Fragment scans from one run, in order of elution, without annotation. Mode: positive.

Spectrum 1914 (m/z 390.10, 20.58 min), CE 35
372.75 999
371.68 89
354.88 99
354.26 49
344.11 36
321.94 34
308.00 78
228.10 93
211.03 301
193.06 52
175.20 32
163.14 188

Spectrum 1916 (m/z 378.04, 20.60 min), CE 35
309.96 999

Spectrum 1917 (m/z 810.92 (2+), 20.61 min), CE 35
1222.61 44
1221.55 64
1165.50 84
1164.48 159
1066.53 31
1065.45 79
994.44 32
801.75 32
793.18 70
788.08 166
736.64 999
727.75 60
722.61 133
680.96 41
680.05 477
666.51 56
665.89 85

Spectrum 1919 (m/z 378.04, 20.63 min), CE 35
309.97 999

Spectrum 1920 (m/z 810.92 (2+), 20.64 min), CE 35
1222.56 35
1221.53 73
1165.54 100
1164.48 180
1066.48 41
1065.47 84
994.47 45
801.68 35
793.27 92
788.11 174
737.47 87
736.59 999
727.80 43
722.67 146
681.01 46
680.09 532
666.12 119

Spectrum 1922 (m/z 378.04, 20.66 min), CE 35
309.98 999

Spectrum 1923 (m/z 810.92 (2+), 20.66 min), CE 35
1222.56 38
1221.52 73
1165.51 94
1164.48 159
1066.54 44
1065.44 79
994.46 33
801.70 41
794.01 31
793.34 51
788.63 93
787.90 91
737.45 76
736.56 999
727.73 38
723.06 62
722.37 82
680.48 292
679.79 325
666.51 60
665.83 88

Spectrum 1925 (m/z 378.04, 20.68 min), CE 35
309.96 999

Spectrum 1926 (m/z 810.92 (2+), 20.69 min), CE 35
1222.61 52
1221.60 65
1165.56 99
1164.53 165
1066.49 42
1065.49 76
994.42 37
801.71 39
794.09 35
793.26 96
788.12 179
737.48 80
736.59 999
722.58 134
681.02 38
680.06 554
666.07 135

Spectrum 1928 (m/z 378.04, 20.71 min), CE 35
309.95 999

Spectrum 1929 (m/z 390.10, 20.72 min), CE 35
381.25 54
372.69 987
371.64 163
354.67 266
346.30 63
345.25 31
344.20 59
322.05 35
309.14 48
307.97 113
272.31 32
228.17 130
210.89 230
193.00 330
175.05 46
163.10 999

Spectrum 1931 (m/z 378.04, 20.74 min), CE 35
309.96 999

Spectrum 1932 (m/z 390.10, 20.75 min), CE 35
372.64 811
371.57 45
354.85 210
346.27 54
345.28 31
344.16 59
307.98 65
228.09 64
210.89 144
192.96 294
175.05 46
163.09 999

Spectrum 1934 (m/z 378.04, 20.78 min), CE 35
309.98 999

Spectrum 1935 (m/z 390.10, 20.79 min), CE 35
381.07 44
372.58 681
371.22 46
354.88 128
354.11 49
346.27 53
344.26 51
308.94 35
307.97 64
272.10 34
228.10 77
210.93 105
192.93 271
174.96 47
163.06 999

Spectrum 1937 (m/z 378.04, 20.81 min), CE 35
309.98 999

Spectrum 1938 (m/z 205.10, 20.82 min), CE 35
188.07 999

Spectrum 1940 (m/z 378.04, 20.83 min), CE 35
309.96 999

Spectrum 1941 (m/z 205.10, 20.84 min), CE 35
188.06 999

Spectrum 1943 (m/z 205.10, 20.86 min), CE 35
188.09 999

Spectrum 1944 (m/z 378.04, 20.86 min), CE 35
309.99 999

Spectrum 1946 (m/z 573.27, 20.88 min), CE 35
205.07 999
188.08 506

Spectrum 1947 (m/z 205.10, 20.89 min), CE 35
188.06 999

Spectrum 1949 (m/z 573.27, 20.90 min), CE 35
205.11 999
188.17 489

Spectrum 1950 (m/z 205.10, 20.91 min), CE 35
188.07 999

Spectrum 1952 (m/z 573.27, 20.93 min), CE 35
205.15 999
188.06 523

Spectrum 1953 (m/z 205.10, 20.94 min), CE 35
188.06 999

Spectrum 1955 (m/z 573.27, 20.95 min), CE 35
205.07 999
188.15 541

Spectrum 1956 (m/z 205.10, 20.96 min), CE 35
188.07 999

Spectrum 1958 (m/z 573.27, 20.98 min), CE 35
205.10 999
188.04 514

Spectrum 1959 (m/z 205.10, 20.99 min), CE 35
188.08 999

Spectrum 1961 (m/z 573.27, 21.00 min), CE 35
205.08 999
188.06 525

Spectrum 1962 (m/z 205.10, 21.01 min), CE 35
188.10 999

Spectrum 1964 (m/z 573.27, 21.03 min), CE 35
555.16 390
544.07 52
543.18 151
529.22 199
513.13 49
453.24 53
441.30 125
427.16 93
420.11 52
412.33 44
411.17 986
410.26 43
409.16 43
395.17 82
393.34 494
381.03 71
353.19 104
325.26 60
287.31 159
229.14 48
205.06 999
188.20 797

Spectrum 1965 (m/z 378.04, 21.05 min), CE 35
309.99 999

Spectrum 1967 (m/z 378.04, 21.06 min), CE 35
309.98 999

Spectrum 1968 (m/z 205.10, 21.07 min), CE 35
188.09 999

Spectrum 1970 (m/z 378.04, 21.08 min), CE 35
309.98 999

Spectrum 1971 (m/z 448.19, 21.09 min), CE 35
431.26 127
430.20 464
413.17 37
406.25 514
402.26 54
388.23 102
319.19 291
302.04 102
301.15 688
284.15 531
277.20 94
259.14 999

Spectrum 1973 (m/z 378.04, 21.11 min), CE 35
309.97 999

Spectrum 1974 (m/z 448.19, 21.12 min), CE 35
431.18 132
430.21 423
413.17 47
406.26 463
402.18 51
388.16 70
319.14 294
302.14 98
301.15 644
284.13 496
277.26 86
259.13 999

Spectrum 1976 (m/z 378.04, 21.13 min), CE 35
309.99 999

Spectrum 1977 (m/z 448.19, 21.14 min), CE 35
431.20 129
430.23 466
413.17 52
406.21 517
402.19 53
388.25 72
319.17 317
302.12 92
301.19 686
284.11 527
277.17 96
259.14 999

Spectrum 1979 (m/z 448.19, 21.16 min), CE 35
431.21 130
430.24 471
413.15 51
406.19 443
402.20 50
388.25 83
319.18 302
302.05 96
301.13 675
284.13 517
277.14 96
259.13 999

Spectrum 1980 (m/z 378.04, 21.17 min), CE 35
309.97 999

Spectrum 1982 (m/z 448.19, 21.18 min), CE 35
431.31 104
430.22 454
413.09 50
406.19 493
402.29 48
388.24 91
319.20 299
302.12 101
301.15 641
284.14 517
277.16 91
259.12 999

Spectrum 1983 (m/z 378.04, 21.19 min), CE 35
309.99 999

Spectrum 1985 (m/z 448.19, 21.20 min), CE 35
431.27 115
430.21 412
413.22 46
406.21 475
402.26 54
388.21 73
319.17 308
302.15 92
301.15 672
284.14 489
277.17 102
259.16 999

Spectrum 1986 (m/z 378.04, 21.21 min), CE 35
309.97 999

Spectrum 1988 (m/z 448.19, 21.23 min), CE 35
431.17 118
430.21 432
413.14 48
406.17 476
402.19 53
388.17 76
319.14 292
302.23 91
301.19 654
284.19 491
277.18 87
259.12 999

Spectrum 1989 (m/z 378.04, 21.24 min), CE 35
309.97 999

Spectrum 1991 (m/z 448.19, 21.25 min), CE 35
431.19 108
430.22 456
413.17 34
406.27 448
402.29 55
388.18 67
319.20 306
302.12 102
301.15 650
284.11 500
277.19 93
259.14 999

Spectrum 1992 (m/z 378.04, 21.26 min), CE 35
309.94 999

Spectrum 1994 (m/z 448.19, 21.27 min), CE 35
431.20 138
430.19 475
413.16 45
406.21 515
402.17 45
388.16 80
319.17 309
302.17 121
301.14 709
284.15 578
277.24 107
259.16 999

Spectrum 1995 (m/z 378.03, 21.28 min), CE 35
310.00 999

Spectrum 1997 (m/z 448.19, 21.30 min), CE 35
431.21 121
430.21 494
413.15 43
406.19 485
402.26 43
388.21 87
319.14 307
302.11 110
301.16 665
284.16 519
277.16 97
259.18 999

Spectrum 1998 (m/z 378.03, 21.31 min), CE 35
309.97 999

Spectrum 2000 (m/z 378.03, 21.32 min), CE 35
309.97 999

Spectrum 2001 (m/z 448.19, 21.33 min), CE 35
431.26 129
430.21 478
413.07 47
406.18 469
402.19 54
388.22 93
319.22 333
302.14 120
301.15 695
284.13 529
277.24 108
259.16 999

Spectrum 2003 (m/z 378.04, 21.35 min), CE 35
309.94 999

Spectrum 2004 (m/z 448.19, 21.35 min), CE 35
431.18 119
430.18 493
413.06 46
406.19 478
402.21 47
388.14 76
319.20 305
302.06 101
301.16 685
284.15 514
277.23 95
259.15 999

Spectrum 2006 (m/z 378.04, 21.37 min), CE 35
309.95 999

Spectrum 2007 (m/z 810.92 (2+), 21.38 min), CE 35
1222.61 43
1221.58 84
1165.55 87
1164.50 176
1066.49 45
1065.51 74
994.47 30
793.69 71
792.86 51
788.11 197
737.47 94
736.57 999
727.70 46
722.65 128
680.93 48
680.06 544
666.06 147
649.21 56

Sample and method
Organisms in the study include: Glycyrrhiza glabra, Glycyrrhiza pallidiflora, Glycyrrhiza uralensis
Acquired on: LTQ-FT (Thermo Fisher Scientific)
Sample: isolate: KDRI2022_SE34_GP0001; organism: Glycyrrhiza pallidiflora; tissue: leaf
Dataset: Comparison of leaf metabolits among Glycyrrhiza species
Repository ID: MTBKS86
